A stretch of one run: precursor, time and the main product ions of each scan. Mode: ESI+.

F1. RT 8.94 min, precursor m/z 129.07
```text
101.071 = 3
111.081 = 7
111.092 = 9
112.095 = 100
```

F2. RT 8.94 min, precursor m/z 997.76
```text
147.120 = 48
209.048 = 33
229.001 = 100
281.106 = 32
285.010 = 41
293.141 = 30
325.077 = 58
355.069 = 58
359.028 = 55
409.169 = 30
433.298 = 35
434.298 = 39
601.484 = 51
602.488 = 60
```

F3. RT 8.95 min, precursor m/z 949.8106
```text
213.006 = 27
214.985 = 28
229.001 = 100
230.001 = 29
247.012 = 18
254.962 = 19
254.999 = 15
267.090 = 14
281.106 = 16
325.077 = 18
601.485 = 29
602.487 = 53
769.670 = 17
770.675 = 67
```

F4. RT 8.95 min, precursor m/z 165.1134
```text
107.060 = 9
109.076 = 4
110.072 = 5
111.092 = 10
122.071 = 17
123.066 = 10
123.091 = 11
124.087 = 56
125.095 = 11
137.096 = 5
138.102 = 9
147.080 = 4
148.087 = 32
165.113 = 100
```

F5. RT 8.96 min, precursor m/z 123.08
```text
123.079 = 100
123.092 = 64
123.117 = 5
```

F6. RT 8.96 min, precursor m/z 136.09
```text
107.061 = 2
108.056 = 1
109.011 = 1
109.076 = 26
119.061 = 7
121.064 = 1
121.089 = 1
136.087 = 100
```

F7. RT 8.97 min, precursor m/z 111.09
```text
110.071 = 4
111.044 = 1
111.056 = 1
111.068 = 2
111.092 = 100
```

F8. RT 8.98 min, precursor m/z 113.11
```text
100.957 = 2
113.107 = 100
```

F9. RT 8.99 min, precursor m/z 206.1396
```text
109.076 = 3
112.087 = 4
116.053 = 3
122.071 = 4
123.044 = 2
124.087 = 4
148.087 = 8
149.059 = 2
163.097 = 2
164.093 = 9
165.113 = 7
189.113 = 8
191.143 = 100
206.140 = 18
```

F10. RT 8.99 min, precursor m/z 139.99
```text
100.063 = 3
111.092 = 4
112.087 = 2
116.972 = 100
122.071 = 49
123.056 = 5
123.092 = 15
139.988 = 2
```

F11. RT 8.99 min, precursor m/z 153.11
```text
101.012 = 4
109.076 = 3
110.072 = 12
111.080 = 6
111.092 = 22
112.036 = 3
112.087 = 100
117.960 = 8
135.970 = 3
136.087 = 28
153.113 = 56
```

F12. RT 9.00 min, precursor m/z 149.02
```text
105.034 = 27
107.061 = 7
107.968 = 1
108.056 = 8
108.068 = 4
109.064 = 3
111.044 = 1
121.029 = 16
121.101 = 1
122.071 = 43
131.049 = 3
132.056 = 3
140.082 = 13
149.023 = 100
```

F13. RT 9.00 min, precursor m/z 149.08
```text
105.034 = 43
107.061 = 13
108.056 = 12
108.068 = 6
109.064 = 2
111.044 = 1
121.029 = 25
121.101 = 2
122.071 = 62
131.049 = 7
132.056 = 2
140.082 = 19
149.082 = 100
```

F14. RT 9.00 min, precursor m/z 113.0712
```text
102.024 = 4
105.045 = 3
111.092 = 4
113.071 = 100
```

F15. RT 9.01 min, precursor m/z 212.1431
```text
120.081 = 29
172.111 = 4
181.101 = 30
197.132 = 5
212.143 = 100
```

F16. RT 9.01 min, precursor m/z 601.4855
```text
197.012 = 17
198.991 = 12
213.006 = 39
214.986 = 35
229.001 = 100
230.980 = 5
232.996 = 15
247.012 = 25
248.991 = 4
267.089 = 12
281.107 = 11
283.085 = 6
299.079 = 3
365.318 = 3
```

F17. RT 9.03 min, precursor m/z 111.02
```text
110.072 = 5
111.044 = 1
111.055 = 1
111.068 = 2
111.092 = 100
```

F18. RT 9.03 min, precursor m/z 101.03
```text
101.035 = 55
101.071 = 100
101.079 = 19
101.108 = 33
```

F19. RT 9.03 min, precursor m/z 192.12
```text
109.076 = 43
110.072 = 57
111.079 = 33
111.091 = 7
112.087 = 37
119.049 = 24
124.087 = 12
133.075 = 7
134.071 = 29
149.082 = 23
150.103 = 32
151.098 = 100
152.106 = 28
175.097 = 60
```

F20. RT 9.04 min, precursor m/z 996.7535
```text
147.120 = 49
209.048 = 33
229.001 = 100
247.012 = 24
254.963 = 27
254.998 = 24
267.090 = 25
281.105 = 40
293.141 = 41
325.076 = 50
339.091 = 32
409.171 = 36
433.298 = 56
601.485 = 80
```

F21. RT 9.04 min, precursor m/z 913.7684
```text
240.983 = 66
254.962 = 100
254.999 = 70
256.978 = 44
257.014 = 12
258.994 = 10
268.978 = 50
270.994 = 30
272.973 = 14
274.989 = 18
325.077 = 51
327.093 = 13
339.093 = 21
493.263 = 14
```

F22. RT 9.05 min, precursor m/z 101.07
```text
101.035 = 58
101.071 = 100
101.079 = 17
101.108 = 36
```

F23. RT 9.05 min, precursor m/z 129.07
```text
101.071 = 5
111.081 = 7
111.092 = 6
112.095 = 100
```

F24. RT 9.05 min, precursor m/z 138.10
```text
109.076 = 1
110.072 = 2
111.092 = 8
120.055 = 1
121.076 = 35
123.080 = 1
138.102 = 100
```

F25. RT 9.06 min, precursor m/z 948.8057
```text
197.011 = 16
213.006 = 29
214.985 = 32
229.001 = 100
240.983 = 16
247.012 = 22
254.963 = 21
254.999 = 17
267.089 = 17
281.104 = 20
325.077 = 21
435.276 = 14
601.486 = 64
769.673 = 68
```

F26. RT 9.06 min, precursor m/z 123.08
```text
123.067 = 14
123.079 = 100
123.092 = 77
123.117 = 6
```

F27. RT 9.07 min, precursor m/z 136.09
```text
107.061 = 1
108.056 = 1
109.011 = 2
109.076 = 35
119.061 = 6
136.087 = 100
```

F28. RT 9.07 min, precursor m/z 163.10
```text
105.034 = 27
108.056 = 2
109.076 = 2
110.071 = 6
117.070 = 2
119.060 = 2
121.076 = 6
122.071 = 39
123.079 = 18
136.087 = 17
140.082 = 4
145.064 = 8
146.071 = 9
163.098 = 100
```

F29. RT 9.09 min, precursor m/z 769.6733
```text
197.011 = 17
198.991 = 7
213.006 = 25
214.986 = 35
229.001 = 100
230.980 = 7
232.997 = 14
247.012 = 19
248.992 = 3
267.091 = 3
281.105 = 2
435.281 = 2
769.665 = 10
```

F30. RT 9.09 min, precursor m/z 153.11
```text
107.086 = 3
109.076 = 2
110.072 = 11
111.067 = 2
111.080 = 6
111.092 = 19
112.087 = 100
117.960 = 3
126.103 = 2
136.087 = 28
153.113 = 58
```

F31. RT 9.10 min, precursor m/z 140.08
```text
100.063 = 3
111.092 = 5
116.972 = 100
122.071 = 49
123.056 = 6
123.092 = 20
140.082 = 78
```

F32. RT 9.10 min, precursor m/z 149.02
```text
105.034 = 23
107.061 = 8
107.086 = 1
108.056 = 7
108.068 = 1
109.064 = 3
111.045 = 1
121.028 = 16
122.071 = 40
131.049 = 5
132.056 = 2
140.082 = 14
149.023 = 100
```

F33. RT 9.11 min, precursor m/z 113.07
```text
113.060 = 13
113.071 = 66
113.084 = 13
113.090 = 83
113.108 = 100
```

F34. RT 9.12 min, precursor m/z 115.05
```text
115.050 = 47
115.076 = 17
115.087 = 25
115.095 = 100
115.123 = 15
```

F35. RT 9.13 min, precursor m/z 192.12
```text
109.076 = 7
110.072 = 33
111.079 = 17
112.087 = 19
124.087 = 6
125.083 = 5
134.071 = 12
138.102 = 4
149.082 = 5
150.102 = 25
151.098 = 47
152.106 = 13
175.097 = 32
192.124 = 100
```

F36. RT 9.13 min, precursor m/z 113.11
```text
113.060 = 10
113.071 = 60
113.084 = 16
113.090 = 65
113.107 = 100
```

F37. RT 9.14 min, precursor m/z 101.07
```text
101.035 = 67
101.071 = 100
101.079 = 18
101.108 = 35
```

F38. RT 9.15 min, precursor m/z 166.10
```text
115.964 = 7
124.087 = 100
125.071 = 8
142.967 = 8
148.087 = 2
166.097 = 50
```

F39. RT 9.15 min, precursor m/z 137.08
```text
109.065 = 2
110.072 = 23
110.079 = 4
120.056 = 2
122.084 = 1
137.082 = 100
```

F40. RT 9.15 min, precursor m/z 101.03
```text
101.035 = 66
101.061 = 13
101.071 = 100
101.079 = 21
101.108 = 34
```

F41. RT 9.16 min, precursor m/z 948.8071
```text
197.011 = 18
213.006 = 29
214.986 = 31
229.001 = 100
232.996 = 14
247.012 = 25
254.963 = 26
254.999 = 20
267.089 = 19
281.105 = 23
297.100 = 14
325.077 = 23
601.485 = 62
769.673 = 72
```

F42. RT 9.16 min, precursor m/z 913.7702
```text
240.983 = 77
254.962 = 100
254.999 = 77
256.978 = 42
258.994 = 13
268.978 = 43
270.994 = 38
272.973 = 18
274.989 = 32
325.077 = 63
327.093 = 14
339.093 = 24
341.072 = 14
493.263 = 19
```

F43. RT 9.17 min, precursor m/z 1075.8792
```text
171.014 = 19
213.007 = 29
214.985 = 23
229.001 = 100
240.985 = 13
247.012 = 21
254.963 = 8
254.999 = 8
267.089 = 20
281.105 = 20
297.100 = 13
325.076 = 8
601.484 = 53
769.677 = 26
```

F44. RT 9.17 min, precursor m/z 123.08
```text
123.056 = 3
123.066 = 18
123.079 = 100
123.092 = 83
123.117 = 6
```

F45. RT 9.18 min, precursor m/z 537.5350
```text
281.295 = 24
282.279 = 100
299.305 = 13
```

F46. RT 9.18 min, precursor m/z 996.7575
```text
147.120 = 47
209.048 = 43
213.006 = 34
214.986 = 25
229.001 = 92
254.962 = 30
267.089 = 29
281.105 = 37
293.142 = 37
325.077 = 66
379.253 = 24
409.174 = 28
433.298 = 61
601.487 = 100
```

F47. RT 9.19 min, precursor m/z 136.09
```text
107.061 = 2
108.088 = 1
109.011 = 2
109.076 = 31
119.060 = 10
121.065 = 1
136.087 = 100
```

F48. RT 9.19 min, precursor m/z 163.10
```text
105.034 = 26
107.060 = 2
107.071 = 2
107.086 = 1
109.076 = 1
110.071 = 3
120.056 = 1
121.076 = 8
122.071 = 34
123.079 = 13
136.087 = 16
145.065 = 8
146.071 = 7
163.098 = 100
```

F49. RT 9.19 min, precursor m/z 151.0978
```text
105.070 = 3
107.061 = 2
107.086 = 6
108.056 = 2
109.076 = 9
110.072 = 49
111.079 = 75
124.087 = 15
133.101 = 2
134.071 = 12
151.098 = 100
```

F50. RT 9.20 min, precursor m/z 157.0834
```text
111.075 = 6
111.092 = 5
114.103 = 3
115.964 = 100
116.973 = 3
133.975 = 16
139.076 = 3
139.112 = 11
147.816 = 3
157.084 = 52
```

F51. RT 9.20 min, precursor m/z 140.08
```text
111.092 = 5
112.087 = 2
116.972 = 100
122.071 = 44
123.055 = 7
123.092 = 16
140.082 = 77
```

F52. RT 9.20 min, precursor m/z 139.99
```text
100.064 = 3
111.092 = 4
116.972 = 100
122.071 = 52
123.056 = 6
123.092 = 15
139.988 = 3
```

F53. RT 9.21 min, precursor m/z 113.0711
```text
113.060 = 17
113.071 = 71
113.084 = 13
113.090 = 92
113.107 = 100
```

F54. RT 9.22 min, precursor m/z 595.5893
```text
117.143 = 5
135.947 = 5
281.296 = 42
282.275 = 79
282.304 = 15
283.282 = 100
299.305 = 43
300.308 = 18
311.314 = 5
313.366 = 5
358.296 = 5
572.911 = 5
```

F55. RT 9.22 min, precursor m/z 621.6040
```text
281.295 = 39
282.278 = 100
299.305 = 33
```

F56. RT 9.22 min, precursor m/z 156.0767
```text
110.072 = 100
112.051 = 2
114.066 = 16
139.074 = 18
156.079 = 13
```

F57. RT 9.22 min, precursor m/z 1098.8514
```text
169.917 = 1
497.233 = 1
559.518 = 5
560.520 = 16
561.522 = 18
562.528 = 5
1098.860 = 100
```

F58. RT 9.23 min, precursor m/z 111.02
```text
110.071 = 5
111.044 = 1
111.056 = 1
111.068 = 2
111.092 = 100
```

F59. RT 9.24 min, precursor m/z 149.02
```text
105.034 = 26
107.061 = 8
108.056 = 10
108.068 = 3
109.064 = 3
121.028 = 14
121.040 = 3
121.101 = 1
121.966 = 1
122.071 = 46
131.049 = 5
132.056 = 3
140.082 = 12
149.023 = 100
```

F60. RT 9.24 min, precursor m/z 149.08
```text
103.054 = 2
105.034 = 35
107.060 = 10
108.056 = 12
108.068 = 4
109.063 = 1
111.044 = 2
121.029 = 20
121.101 = 2
122.071 = 53
131.049 = 7
132.056 = 4
140.082 = 19
149.082 = 100
```

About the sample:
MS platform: qExactive
Method: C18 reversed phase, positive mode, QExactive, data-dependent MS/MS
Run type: blank
Data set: Fermentation Festival Samples GNPS
Keywords: Fermentation
